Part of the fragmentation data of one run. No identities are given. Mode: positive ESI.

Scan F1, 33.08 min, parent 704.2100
s >20%: 184.0433,431.1373,447.0138,519.5851,643.9148,644.8082,648.2285,669.2473,685.8088,686.6524,687.4355 | m 5-20%: 445.1055,446.1110,605.2827

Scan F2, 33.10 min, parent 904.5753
s >20%: 599.6660,719.6711,816.5496,817.6191,886.6976,887.8315 | m 5-20%: 659.5720,819.6897,845.4130,846.7273,858.6060,859.5917,868.8378,873.6001

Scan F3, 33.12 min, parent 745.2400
s >20%: 184.1153,433.3664,434.3164,560.5687,604.5776,647.6442,685.6208,686.7158,726.8484,727.7358 | m 5-20%: 562.6412,609.4421,621.5969,683.5845

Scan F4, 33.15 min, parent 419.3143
s >20%: 127.0542,261.0838,275.0854,289.1535,293.1475 | m 5-20%: 85.1089,113.0725,141.0840,148.9870,307.1339

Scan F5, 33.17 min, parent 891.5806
s >20%: 507.3038,622.2655,628.3223,652.5896,706.6471,717.3459,803.6333,804.5468,817.6356,828.7264,844.5681,846.5703,860.8794,873.5050

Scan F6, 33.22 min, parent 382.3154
s >20%: 103.0594,175.0698,337.2754,364.3118 | m 5-20%: 322.2246,346.2429,365.3534 | w <5%: 323.3784,324.2871,347.2049

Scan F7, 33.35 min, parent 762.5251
s >20%: 577.5809 | m 5-20%: 184.0467,621.5597,744.6678

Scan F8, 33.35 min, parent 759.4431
s >20%: 184.0722 | m 5-20%: 124.9991,149.0439,179.1059,185.0759,219.1362,219.1731,234.1602,299.0604,307.1147,363.1770 | w <5%: 281.0492

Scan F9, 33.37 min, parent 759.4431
s >20%: 184.0573,504.1372,541.3696,647.3666,703.4343 | m 5-20%: 281.0983,282.0685,429.2249,430.1589,485.2197,503.2360,699.7822,702.6392,741.6758

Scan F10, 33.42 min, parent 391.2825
s >20%: 113.0566,148.9333,261.1592,279.0902 | m 5-20%: 71.0786,166.9900,373.2130 | w <5%: 260.2748

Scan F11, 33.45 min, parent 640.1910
s >20%: 281.0099,297.1132,355.1536,371.1900,455.5133,535.1479,577.5150,582.3942,583.3165,594.4427,595.3215,621.4760,622.4522,623.7411

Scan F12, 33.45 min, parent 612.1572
s >20%: 149.0444,221.0829,285.0085,287.0053,299.0607,355.0680,356.0684,357.0657 | m 5-20%: 239.0935,281.0502,283.0475,301.0590,402.9800,417.0327

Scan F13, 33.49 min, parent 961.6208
s >20%: 217.2370,346.1207,702.2002,712.6160,730.7747,757.5948,842.6256,873.5479,874.7094,876.5664,898.6224,899.5471,903.6499,943.8071

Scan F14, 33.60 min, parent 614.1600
s >20%: 357.1101,596.9633 | m 5-20%: 281.1424,283.0654,297.1026,298.1694,299.1663,356.1440,358.0804,359.1471,371.0893,373.1126,595.6040,597.6329

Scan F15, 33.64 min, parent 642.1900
s >20%: 281.1005,283.0249,297.0144,299.0987,357.0951,372.1474,579.0256,579.6830,583.4717,596.4694,597.2000,623.5509,624.5385,625.5808

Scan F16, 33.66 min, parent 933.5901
s >20%: 748.6174,813.6506,870.5656,873.7455,915.4884,933.5956 | m 5-20%: 308.3538,309.1353,530.1831,757.7858,848.8939,859.5667,871.5580,916.5259

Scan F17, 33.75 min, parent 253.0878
s >20%: 59.0604,193.0693,195.0357,211.0749,235.1772 | m 5-20%: 151.0434,165.1322,169.0224,197.0736,207.2096,217.1714,225.2010,236.0788 | w <5%: 176.9768

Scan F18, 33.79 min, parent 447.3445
s >20%: 85.0931,141.0912,289.0792,307.1548,431.1020 | m 5-20%: 99.0970,148.9645,429.2641,430.4234 | w <5%: 384.3392

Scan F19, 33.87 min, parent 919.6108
s >20%: 469.4309,552.5291,587.4979,645.4700,676.8542,734.5248,770.7098,789.6631,805.6974,832.7166,861.5249,875.7379,887.5094,901.4331

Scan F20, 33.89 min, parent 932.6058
s >20%: 627.5431,650.7626,672.5524,792.5396,813.5667,814.4950,845.6274,847.6646,856.5315,870.6963,871.5854,896.3927,914.9343,927.2271

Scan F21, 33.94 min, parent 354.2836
s >20%: 103.0580,175.0714,337.3231

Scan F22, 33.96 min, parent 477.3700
s >20%: 432.3740,459.4169 | m 5-20%: 396.2722,417.3121,421.3145,431.2632,441.3105,460.3720 | w <5%: 433.1770

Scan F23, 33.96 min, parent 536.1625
s >20%: 149.0441,281.0497,299.0602,344.9744,415.0346 | m 5-20%: 167.0544,221.0827,223.0623,239.0937,326.9636,341.0162,359.0266,424.2085 | w <5%: 225.0418

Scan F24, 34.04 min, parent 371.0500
s >20%: 259.1676,329.0270,353.0854,355.1113 | m 5-20%: 129.0204,147.0208,195.0618,241.1144,295.0771,311.0180

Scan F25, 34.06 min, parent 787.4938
s >20%: 184.0181,219.2700,468.2723,524.3795,568.3762,569.4848,602.6603,769.7051 | m 5-20%: 503.3577,601.7107,630.3890,689.7347,713.6804,768.9523

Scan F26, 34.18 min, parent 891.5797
s >20%: 647.6273,706.7307,804.5496,873.5482 | m 5-20%: 363.3029,646.5280,688.6162,786.6926,806.4615,815.7715,831.6104,846.6793,859.7458,874.4224

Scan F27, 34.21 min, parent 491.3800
s >20%: 433.4285,446.4057,473.4005 | m 5-20%: 270.2299,308.0963,403.0742,428.4710,431.4870,432.3592,435.3923,445.4503,455.0070,474.3949,483.0045

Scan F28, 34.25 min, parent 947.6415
s >20%: 593.3156,645.3533,683.5927,692.8538,811.5859,865.6453,870.0244,887.6823,929.7473 | m 5-20%: 437.3536,783.6782,849.7214,862.7617,911.6829

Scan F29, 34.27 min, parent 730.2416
s >20%: 184.0208,355.1189,371.1291,429.0695,445.1927,589.5239,667.1119,712.6182 | m 5-20%: 223.0013,519.0917,545.6579,632.6907,670.4980,713.6915

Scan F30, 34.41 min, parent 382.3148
s >20%: 103.0250,175.1488,337.2410,364.3557 | m 5-20%: 365.3064 | w <5%: 319.1993,350.3227

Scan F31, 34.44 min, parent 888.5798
s >20%: 703.6437,800.5291,801.5862,857.6549,870.6172 | m 5-20%: 455.4005,456.3615,770.8014,799.8751,828.5540,830.6565,852.6670,856.8602,871.8156

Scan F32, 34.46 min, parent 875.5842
s >20%: 552.4918,690.7124,770.7495,787.6514,788.6852,790.5952,830.7159,857.6691 | m 5-20%: 573.9484,789.5103,815.7162,817.7358,843.6354,844.5989

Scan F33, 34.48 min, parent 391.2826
s >20%: 113.0389,148.9546,166.9755,279.0998 | m 5-20%: 261.1096,373.2862

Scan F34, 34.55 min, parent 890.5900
s >20%: 651.7563,705.7733,802.7900,803.7083,805.5042,872.6199 | m 5-20%: 597.5975,606.3655,706.4720,785.6896,830.6050,858.6292,859.9637,873.7816

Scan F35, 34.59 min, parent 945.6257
s >20%: 219.2596,362.2496,552.4790,592.2715,647.5887,770.5977,900.7794,927.9110 | m 5-20%: 468.2984,630.5229,714.5480,805.9037,858.5306,927.1885

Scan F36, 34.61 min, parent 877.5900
s >20%: 692.6722,772.7484,780.7025,790.6285,791.5321,792.6917,817.6576,832.7234,845.5596,848.5548,859.5223,860.4493 | m 5-20%: 287.0456,593.4587

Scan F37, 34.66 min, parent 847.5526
s >20%: 565.4904,662.8110,788.7047,789.5695,829.6744 | m 5-20%: 563.4485,566.4152,578.2645,634.4008,659.6292,661.6957,746.6351,787.7528,815.5930

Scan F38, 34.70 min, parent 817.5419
s >20%: 184.0722,433.2299,505.2296 | m 5-20%: 163.1114,185.0756,195.0016,219.1733,313.2727,487.2183,573.4771,632.5634 | w <5%: 336.1907,415.2200

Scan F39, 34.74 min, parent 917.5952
s >20%: 219.1748,468.2926,524.2823,552.3448,592.3636,648.3768,732.6892,770.5995,826.6240,830.7228,857.5925,899.5828,900.5891 | m 5-20%: 861.7170

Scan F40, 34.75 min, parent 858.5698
s >20%: 184.0725,207.9967,651.5311,673.5103,771.4840 | m 5-20%: 120.9654,487.2156 | w <5%: 520.7544,589.0289,683.5609,786.4188

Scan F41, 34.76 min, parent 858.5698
s >20%: 673.5803,771.5417 | m 5-20%: 651.6530,671.6454,672.5872,760.6541,840.7596 | w <5%: 655.5332

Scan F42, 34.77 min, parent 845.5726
s >20%: 184.0720,219.1730 | m 5-20%: 120.9660,217.1569,220.1765,222.0131,260.1624,346.1758,460.2516,506.2304,507.2336 | w <5%: 163.1107,328.7223,505.2259

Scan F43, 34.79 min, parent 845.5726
s >20%: 219.0789,346.1874,564.3776,632.3350,660.7583 | m 5-20%: 217.1038,506.3139,507.3445,576.3676,687.4117,688.4819,744.6930,782.7285,827.7185

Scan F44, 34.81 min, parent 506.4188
s >20%: 461.3203,488.4351 | m 5-20%: 155.0219,419.3440,446.3418,447.3934,489.3654 | w <5%: 281.2236,443.3049,487.7248

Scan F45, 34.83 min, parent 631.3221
s >20%: 195.1120,327.2445,469.2888,519.2794,533.5060,557.3910,568.4406,571.5925,573.5366,575.3202,585.5143,612.5724,613.4482,614.5456

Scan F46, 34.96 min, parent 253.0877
s >20%: 193.0235,195.0206,210.9848,217.1997,235.1873 | m 5-20%: 137.1396,151.1523,177.1533,179.1676,197.1936,207.1489,225.2365 | w <5%: 125.0048,168.9816

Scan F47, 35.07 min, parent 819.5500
s >20%: 481.2900,634.7341,801.5398 | m 5-20%: 337.3409,338.3598,339.3876,340.3839,433.4345,459.3799,463.3865,507.5794,633.1222,633.9191,761.6184

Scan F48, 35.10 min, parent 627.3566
s >20%: 194.9303,341.3191 | m 5-20%: 269.1588,395.2375,564.5453,567.3527,569.2451,608.8127,609.5104 | w <5%: 343.3294,563.4805,584.7869

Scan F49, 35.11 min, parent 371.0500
s >20%: 195.0352 | m 5-20%: 116.9677,268.9489,310.9958,329.0064,371.0533 | w <5%: 353.0425

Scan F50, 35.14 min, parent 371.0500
s >20%: 195.0847,259.1676,329.0276,353.0357,355.1052 | m 5-20%: 129.0183,147.1083,241.1348,295.0457,310.8863,325.2977 | w <5%: 354.2013

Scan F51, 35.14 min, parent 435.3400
s >20%: 98.9838 | m 5-20%: 109.1007,149.0228,150.0260,208.9523,210.9488 | w <5%: 151.0275,212.9458

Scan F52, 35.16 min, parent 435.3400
s >20%: 85.1192,127.0385,128.0826,141.0258,142.1809,275.1609,276.1184,277.1269,290.1208,291.0975,295.1343,309.1467,322.9127,417.3015

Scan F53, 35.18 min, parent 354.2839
s >20%: 103.0419,175.0427,337.2667 | m 5-20%: 336.3170

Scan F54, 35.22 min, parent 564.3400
s >20%: 346.1315 | m 5-20%: 219.0847,260.0874,546.4916,547.3852 | w <5%: 519.4221

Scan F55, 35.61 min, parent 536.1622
s >20%: 149.0441,281.0498,299.0604,344.9748 | m 5-20%: 167.0546,221.0834,223.0623,225.0415,239.0936,326.9642,341.0164,359.0265,415.0348

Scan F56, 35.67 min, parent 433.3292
s >20%: 127.0340,141.0173,275.0772,289.0694,293.1963,307.1275 | m 5-20%: 99.0955,148.9227

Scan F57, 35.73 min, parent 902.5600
s >20%: 717.5969,740.5881,815.4690,816.6632,817.6279,844.5952,884.7776 | m 5-20%: 469.5067,603.7377,617.6038,642.5156,800.7395,814.5404,884.0834

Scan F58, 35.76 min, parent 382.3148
s >20%: 103.0415,175.0602,337.3242,364.3362 | m 5-20%: 322.2899,340.3581,346.3302,365.4241 | w <5%: 283.1984,324.2798

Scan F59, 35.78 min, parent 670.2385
s >20%: 355.0601,371.0681,445.1234,593.1719 | m 5-20%: 222.9908,407.1130,429.1616,463.1665,577.1096,592.1957,607.2043 | w <5%: 207.0161,571.4199,652.7217

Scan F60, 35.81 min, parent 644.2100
s >20%: 357.0348,373.0438,595.1331 | m 5-20%: 223.0110,224.9703,355.0500,356.0753,371.0375,372.0469,445.1442,446.1439,447.0862,594.1842,609.1964

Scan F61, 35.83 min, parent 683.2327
s >20%: 498.5682,559.5461,585.5179,601.5337,619.6325,624.4796,625.6488,638.4580,664.5696,665.5035,666.6528 | m 5-20%: 283.3154,500.4254,648.5162

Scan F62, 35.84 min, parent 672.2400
s >20%: 355.0302,356.0332,357.0782,371.0914,373.0770,447.1164,595.1694,609.3208 | m 5-20%: 223.1044,372.0583,445.2021,446.1133,579.1075,594.3514

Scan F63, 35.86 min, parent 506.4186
s >20%: 461.3162,488.5071,489.5313 | m 5-20%: 155.0647,443.2903,447.4367,471.3582,497.7492 | w <5%: 419.2214,433.3908

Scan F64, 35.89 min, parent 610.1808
s >20%: 221.0831,285.0083,355.0682 | m 5-20%: 149.0441,239.0939,281.0500,299.0605,344.9742,400.9826,415.0350,418.9933

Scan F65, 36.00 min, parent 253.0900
s >20%: 195.1386,210.9922,217.1702,235.1755 | m 5-20%: 151.0746,169.0198,175.1401,177.1259,193.1716,197.0664,207.2407,236.0795 | w <5%: 179.0646

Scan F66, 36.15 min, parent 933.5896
s >20%: 672.5519,673.6244,786.5432,817.5613,915.7362 | m 5-20%: 485.2576,628.7675,631.6846,691.7778,707.6388,859.3689,876.4978,889.4652,897.7463

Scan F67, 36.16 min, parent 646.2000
s >20%: 373.1173,597.1662 | m 5-20%: 357.0811,358.0528,359.0799,372.2581,374.0756,375.0866,447.1086,448.1323,449.1064,596.3263,611.1812,628.5638

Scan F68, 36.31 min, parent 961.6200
s >20%: 577.3899,903.6355 | m 5-20%: 219.1696,279.2126,596.3871,640.4584,797.5841,841.7045,842.6693,898.7592,901.5911,925.5537,943.8971,961.6223

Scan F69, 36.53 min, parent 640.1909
s >20%: 281.0442,297.0657,298.9361,355.1670,595.1368 | m 5-20%: 371.1978,373.0109,455.4460,576.7479,577.5435,583.3009,594.1440,621.6360,622.4391

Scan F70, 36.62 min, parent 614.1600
s >20%: 297.1895,299.1175,596.6263,597.2997 | m 5-20%: 281.0964,282.0982,283.1537,298.1411,301.1719,356.0767,357.0688,359.2087,373.1094,595.9213

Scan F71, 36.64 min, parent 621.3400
s >20%: 415.1630,565.2831 | m 5-20%: 161.0418,224.9424,229.0535,239.0380,281.1678,337.1681,416.1422,509.1799 | w <5%: 433.1649

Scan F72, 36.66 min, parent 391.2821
s >20%: 113.0597,148.9340,166.9799,279.1230 | m 5-20%: 71.0659,261.1427,373.3802

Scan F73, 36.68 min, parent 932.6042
s >20%: 672.6193,845.5809 | m 5-20%: 538.0312,622.8008,627.7307,650.6816,671.6475,673.9257,743.8301,815.8489,847.4946,874.5967,888.6637,896.5989

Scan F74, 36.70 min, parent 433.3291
s >20%: 85.0908,127.0437,141.0370,275.0339,289.0451 | m 5-20%: 99.0887,148.9601,293.1074,307.1532

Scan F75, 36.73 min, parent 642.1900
s >20%: 280.9208,283.0767,297.0000,298.0294,298.9998,355.1553,357.1039,371.1200,445.1203,579.2594,593.2020,596.4073,597.2655,624.5333

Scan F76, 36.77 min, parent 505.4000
s >20%: 417.1354,447.1583,460.3129,487.4075,488.4290,489.1830 | m 5-20%: 281.1219,282.3078,283.0228,459.4584,462.4522,469.3825,486.7383,496.9575

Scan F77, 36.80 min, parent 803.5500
s >20%: 219.1668,220.1486,785.8478,786.5947 | m 5-20%: 203.1384,221.1473,562.2960,618.6106,729.5559,730.5804 | w <5%: 204.1993,561.2711

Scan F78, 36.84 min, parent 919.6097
s >20%: 302.9212,308.1372,348.1222,607.3016,648.4269,655.5835,703.3680,734.7869,765.6609,832.7159,843.5508,845.6268,861.7017,901.6774

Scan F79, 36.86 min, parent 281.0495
s >20%: 245.2249,263.2094 | m 5-20%: 123.1013,167.0589,169.1404,205.2080,221.2056,223.0766,225.2306,239.2010,253.2891 | w <5%: 137.1157,193.0890,207.1205

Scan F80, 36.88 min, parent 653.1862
s >20%: 447.1985,468.4818,589.5809,595.3664,597.2582,608.6011,634.5929,635.5883,636.4469 | m 5-20%: 555.4141,572.4310,617.6473,637.1944,644.5742

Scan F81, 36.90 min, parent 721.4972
s >20%: 183.9716,311.3257,533.4263,536.5485,549.5341,578.6436,595.6027,622.4557,623.6168,635.4581,662.5782,663.4940,703.5197,704.4868

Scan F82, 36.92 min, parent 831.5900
s >20%: 184.0723,219.1730,220.1762 | m 5-20%: 221.1800,283.0164,549.4777 | w <5%: 701.7549

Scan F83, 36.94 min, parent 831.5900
s >20%: 219.0654,220.0982,646.6573,813.5929 | m 5-20%: 203.1240,221.0836,283.0215,355.1357,771.6235,772.5865,773.6073,799.3788,812.6637,814.7513

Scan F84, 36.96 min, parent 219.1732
s >20%: 116.1125,145.1487,149.1031,161.1769,163.2065,178.1155,201.1665,202.1251,203.1975 | m 5-20%: 135.0901,159.0708,165.1852,177.1900,204.0940

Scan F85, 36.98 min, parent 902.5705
s >20%: 286.9889 | m 5-20%: 91.0355,106.8983,184.0728,305.0007,348.0210,435.4851,647.2583,672.8080,674.2846,704.8032,783.4541,815.4459,817.4854

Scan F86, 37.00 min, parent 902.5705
s >20%: 286.9466 | m 5-20%: 455.3322,456.3091,469.3682,470.3783,603.6802,639.6212,647.4277,815.5554,842.4929,844.6698,884.8674,885.6460 | w <5%: 741.7131

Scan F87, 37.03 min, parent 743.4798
s >20%: 194.9585,549.5184,571.5302 | m 5-20%: 524.2856,525.3990,589.5925,725.7234

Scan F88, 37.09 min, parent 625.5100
s >20%: 339.2629 | m 5-20%: 269.2264,313.2529,314.2511,520.0373

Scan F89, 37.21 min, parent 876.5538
s >20%: 567.3607,577.5538,631.6453,632.6631,691.7223,765.5978,789.5286,813.7006,817.8768,818.5532,831.7631,840.6586,858.7505,859.8617

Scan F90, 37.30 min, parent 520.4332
s >20%: 457.2651,475.2902,502.4558,503.3871,504.1657 | m 5-20%: 285.2290,307.2342,390.3535,419.1616,429.2620,430.1180,439.3016,461.4697,501.5411

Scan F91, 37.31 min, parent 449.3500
s >20%: 85.1104,141.0912,142.0655,289.0908,290.1688,291.1456,307.2044,308.2186,309.1690,431.4868 | m 5-20%: 99.1371,143.0959,167.0948,404.4291

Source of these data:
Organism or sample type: Mus musculus
Mass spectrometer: LTQ Orbitrap Velos
Study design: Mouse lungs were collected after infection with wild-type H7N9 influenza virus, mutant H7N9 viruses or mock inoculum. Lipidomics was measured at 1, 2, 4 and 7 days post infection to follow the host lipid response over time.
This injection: method: lipidomics LC-MS/MS positive mode, LTQ Orbitrap Velos; material: lung; time: 1 days; treatment: mock infection (PBS)
Dataset: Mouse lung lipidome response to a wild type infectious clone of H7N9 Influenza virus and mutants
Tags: omics, lipidomics, H7N9
Accession: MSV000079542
